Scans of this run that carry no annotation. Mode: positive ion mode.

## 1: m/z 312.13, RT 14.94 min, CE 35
231.04 24
249.20 8
259.05 5
276.91 100

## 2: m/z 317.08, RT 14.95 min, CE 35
231.12 7
271.16 6
273.18 100

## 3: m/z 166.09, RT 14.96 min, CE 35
120.06 100
121.11 8
149.17 4

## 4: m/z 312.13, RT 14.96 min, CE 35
230.96 23
248.97 10
259.03 5
276.97 100

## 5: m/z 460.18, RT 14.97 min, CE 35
166.08 100
440.19 12
442.14 15

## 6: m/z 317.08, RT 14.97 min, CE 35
231.08 7
271.17 5
273.10 100

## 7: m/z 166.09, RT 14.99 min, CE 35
120.03 100
121.07 8
149.04 5

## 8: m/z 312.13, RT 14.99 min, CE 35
231.19 22
248.90 11
259.08 5
276.92 100

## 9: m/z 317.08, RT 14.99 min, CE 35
231.13 6
271.09 7
273.17 100

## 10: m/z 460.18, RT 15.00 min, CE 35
166.12 100
414.12 5
440.06 16
442.15 32

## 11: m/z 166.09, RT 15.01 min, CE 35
120.04 100
121.15 8
149.02 5

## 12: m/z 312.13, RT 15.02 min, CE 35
231.02 26
249.19 8
259.13 5
276.93 100

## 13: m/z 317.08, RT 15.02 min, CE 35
231.26 6
271.15 6
273.19 100
299.15 4

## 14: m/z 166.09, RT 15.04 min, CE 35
120.02 100
121.03 9
125.87 4
149.09 5

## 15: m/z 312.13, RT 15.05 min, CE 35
230.95 24
248.97 13
259.14 5
266.14 4
276.91 100

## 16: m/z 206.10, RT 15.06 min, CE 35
124.06 7
138.12 6
142.09 15
144.04 79
156.18 6
158.14 21
186.13 100
188.06 45

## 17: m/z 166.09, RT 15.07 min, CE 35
120.05 100
121.12 8
125.94 5
148.95 5

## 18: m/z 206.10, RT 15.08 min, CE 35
124.15 7
138.14 6
142.10 18
143.14 6
144.10 76
156.20 6
158.12 19
186.13 100
188.10 43

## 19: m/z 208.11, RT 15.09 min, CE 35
124.06 6
138.07 5
143.19 5
144.09 64
158.07 18
166.99 6
188.07 100

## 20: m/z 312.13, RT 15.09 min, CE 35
231.05 25
248.51 4
249.11 12
266.25 8
276.93 100
294.16 6

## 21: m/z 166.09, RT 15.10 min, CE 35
120.07 100
121.09 9
126.09 7
144.25 6
149.02 5

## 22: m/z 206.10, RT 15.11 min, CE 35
124.08 7
138.07 5
142.10 16
143.36 7
144.11 69
156.10 6
158.12 21
186.12 100
188.13 39

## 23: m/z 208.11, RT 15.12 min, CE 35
124.09 6
138.05 5
143.07 4
144.07 66
158.12 18
166.99 8
188.08 100

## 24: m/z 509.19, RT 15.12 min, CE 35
329.18 11
347.20 100

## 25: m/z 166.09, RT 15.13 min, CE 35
120.03 100
121.14 9
126.01 12
144.30 7
149.06 6

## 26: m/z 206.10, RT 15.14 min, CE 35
124.09 7
138.18 6
142.04 16
143.12 4
144.06 76
156.15 7
158.11 20
186.10 100
188.08 44

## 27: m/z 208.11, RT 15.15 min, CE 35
124.10 6
138.22 5
143.11 4
144.11 66
158.07 19
167.06 12
184.92 6
188.11 100

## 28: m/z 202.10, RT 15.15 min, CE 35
122.13 4
140.07 23
142.19 52
154.04 8
156.06 17
161.07 6
174.03 12
181.24 4
182.10 27
184.08 100

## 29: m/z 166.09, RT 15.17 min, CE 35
120.05 100
121.07 8
125.88 16
144.32 6
149.01 6

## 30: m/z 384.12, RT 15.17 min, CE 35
252.16 100

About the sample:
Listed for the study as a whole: Medicago truncatula, blank sample
Mass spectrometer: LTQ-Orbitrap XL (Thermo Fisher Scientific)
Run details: tissue: shoot; treatment: 18O-labeled; cultivar: Jemalong A17
Dataset: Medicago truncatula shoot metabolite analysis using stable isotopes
